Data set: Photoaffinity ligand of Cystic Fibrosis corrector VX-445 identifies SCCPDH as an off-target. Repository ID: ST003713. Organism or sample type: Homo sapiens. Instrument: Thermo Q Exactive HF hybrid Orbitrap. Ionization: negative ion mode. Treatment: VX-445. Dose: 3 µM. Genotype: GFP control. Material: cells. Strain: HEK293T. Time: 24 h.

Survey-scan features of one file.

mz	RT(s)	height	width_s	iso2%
224.909	1	8.3e4	2	-
199.887	1	3.7e4	3	-
100.904	1	3.1e4	3	-
163.928	1	3.1e4	3	-
353.849	2	8.5e4	2	-
192.932	2	2.7e4	5	-
188.933	2	1.3e5	4	-
486.766	2	9.2e4	7	-
307.856	2	5.5e4	3	-
404.846	2	4.1e4	6	-
472.760	2	2.4e4	3	-
482.789	2	2.1e5	3	-
334.864	2	1.2e5	3	-
144.943	2	9.3e4	4	-
189.931	2	7.1e4	4	-
335.862	2	6.4e4	3	-
308.864	2	6.2e4	3	-
328.827	2	5.6e4	3	-
182.896	2	5.0e4	5	-
484.789	2	4.4e4	3	-
480.794	2	4.3e4	3	-
628.720	2	3.8e4	3	-
476.776	2	3.7e4	5	-
147.938	2	3.3e4	6	-
408.789	2	2.4e4	2	-
326.830	2	1.6e5	3	-
191.929	2	5.2e4	4	-
145.941	2	3.8e4	5	-
554.719	3	6.6e4	3	-
340.854	3	3.3e4	5	-
83.025	3	3.1e4	1	-
106.041	5	2.3e5	1	-
106.040	8	2.1e5	1	-
106.040	13	1.7e5	1	-
160.841	19	1.2e5	61	-
164.836	19	3.8e4	59	-
83.025	19	4.1e4	1	-
106.041	22	1.8e5	1	-
162.839	23	1.2e5	59	-
106.041	28	1.2e5	1	-
106.041	30	2.3e5	2	-
106.041	37	8.3e4	1	-
192.928	38	6.3e4	72	-
117.928	38	3.6e4	59	-
106.041	40	1.5e5	1	-
173.926	42	3.6e4	54	-
106.041	42	2.3e5	1	-
99.926	43	3.5e4	56	-
132.867	45	2.5e5	6	-
106.041	52	2.3e5	1	-
115.920	52	5.8e4	64	-
83.025	53	2.5e4	1	-
106.040	57	2.2e5	2	-
106.041	61	1.7e5	1	-
106.041	69	7.9e4	2	-
489.278	69	6.7e4	6	-
589.063	71	2.2e4	4	-
485.069	71	6.4e4	4	-
403.066	72	3.9e4	4	-
597.232	72	5.0e4	4	-
313.079	72	2.6e4	4	-
106.041	72	1.9e5	1	-
165.040	72	4.0e4	4	-
473.283	72	6.3e4	4	-
596.228	73	1.9e5	4	-
98.949	73	3.8e4	4	-
330.046	73	3.0e4	3	-
239.060	73	4.1e4	5	-
305.023	73	3.7e4	19	-
195.003	73	3.2e4	2	-
421.227	73	3.9e4	4	-
376.052	73	3.2e4	4	-
627.288	73	2.4e4	5	-
208.098	73	2.3e4	4	-
297.244	73	4.1e4	4	-
250.145	73	2.4e4	3	-
293.180	74	1.1e5	3	-
279.164	74	4.0e4	4	-
239.129	74	6.1e4	5	-
553.251	74	4.7e4	6	-
269.212	74	2.9e4	4	-
293.050	74	2.9e4	3	-
309.175	74	4.4e4	4	-
247.044	74	3.5e4	4	-
255.197	74	3.2e4	4	-
170.833	74	3.2e4	9	-
155.143	74	3.1e4	4	-
167.836	74	7.4e4	9	-
162.998	74	3.7e4	19	-
207.139	74	3.2e4	4	-
353.201	74	2.4e4	4	-
195.139	74	2.3e4	4	-
479.214	75	6.7e4	6	-
465.198	75	3.7e4	6	-
464.222	75	3.7e4	5	-
283.192	75	2.5e4	5	-
538.259	75	2.5e4	7	-
327.254	75	2.3e4	3	-
257.819	75	9.3e4	6	-
313.239	75	2.3e4	5	-
255.822	75	9.0e4	6	-
525.256	75	2.6e4	5	-
271.228	75	2.4e4	4	-
209.154	75	2.3e4	5	-
435.187	75	1.7e5	5	-
509.224	75	6.6e4	5	-
169.833	75	6.4e4	10	-
417.211	75	6.3e4	4	-
423.188	75	3.8e4	8	-
505.266	75	3.3e4	6	-
249.150	75	3.1e4	4	-
437.203	75	2.9e4	6	-
195.810	76	1.8e5	7	-
100.933	76	1.5e5	65	-
463.219	76	1.4e5	5	-
293.176	76	1.0e5	4	-
283.080	76	4.9e4	4	-
259.816	76	3.1e4	6	-
269.176	76	2.8e4	5	-
197.808	76	2.4e5	7	-
537.256	76	9.2e4	5	-
391.161	76	7.5e4	11	-
389.182	76	7.2e4	8	-
435.224	76	5.2e4	6	-
611.293	76	4.5e4	7	-
509.261	76	3.8e4	6	-
475.219	76	3.2e4	6	-
451.219	76	3.0e4	7	-
201.802	76	2.7e4	7	-
489.235	76	2.3e4	5	-
138.019	76	1.5e5	4	-
327.180	76	6.6e4	5	-
253.145	76	5.6e4	4	-
449.203	76	4.0e4	8	-
285.207	76	3.1e4	5	-
270.171	76	2.9e4	3	-
161.079	76	2.5e4	3	-
199.805	77	1.3e5	7	-
521.261	77	6.7e4	6	-
213.149	77	6.4e4	4	-
241.144	77	6.0e4	5	-
239.092	77	4.8e4	7	-
477.234	77	4.3e4	9	-
193.087	77	3.1e4	5	-
315.182	77	3.0e4	5	-
309.171	77	2.3e4	3	-
375.166	77	5.9e4	11	-
373.187	77	5.3e4	6	-
491.214	77	3.0e4	7	-
345.119	77	2.9e4	3	-
271.192	77	2.9e4	5	-
171.831	77	2.8e4	6	-
313.165	77	8.7e4	4	-
403.161	77	3.2e4	6	-
595.298	77	3.1e4	7	-
451.182	77	3.1e4	7	-
549.256	77	2.8e4	7	-
421.172	77	2.5e4	9	-
431.193	77	2.3e4	9	-
447.224	77	8.2e4	5	-
315.137	77	5.2e4	4	-
431.229	77	4.2e4	6	-
433.208	77	3.9e4	5	-
465.018	77	3.7e4	19	-
329.161	77	3.5e4	10	-
417.177	77	3.1e4	6	-
255.160	77	2.7e4	5	-
419.229	77	2.6e4	6	-
493.266	77	2.4e4	5	-
551.272	77	2.3e4	9	-
449.240	77	2.3e4	11	-
583.298	77	2.3e4	5	-
99.045	78	1.1e5	9	-
227.129	78	5.8e4	4	-
377.145	78	4.1e4	5	-
185.118	78	3.2e4	5	-
199.134	78	2.8e4	4	-
447.188	78	2.7e4	10	-
283.155	78	2.6e4	5	-
519.026	78	2.6e4	37	-
535.240	78	2.4e4	7	-
257.176	78	2.4e4	6	-
459.224	78	2.3e4	7	-
215.165	78	4.9e4	4	-
167.107	78	3.1e4	4	-
419.032	78	3.1e4	18	-
359.171	78	3.1e4	13	-
387.203	78	2.4e4	12	-
341.161	78	2.3e4	6	-
533.261	78	2.3e4	6	-
243.160	78	1.0e5	4	-
93.009	78	7.8e4	4	-
403.197	78	5.3e4	9	-
243.124	78	4.8e4	10	-
285.135	78	2.6e4	8	-
111.044	78	2.5e4	10	-
385.010	78	2.5e4	18	-
188.986	78	2.4e4	4	-
211.097	78	8.5e4	7	-
405.177	78	3.6e4	6	-
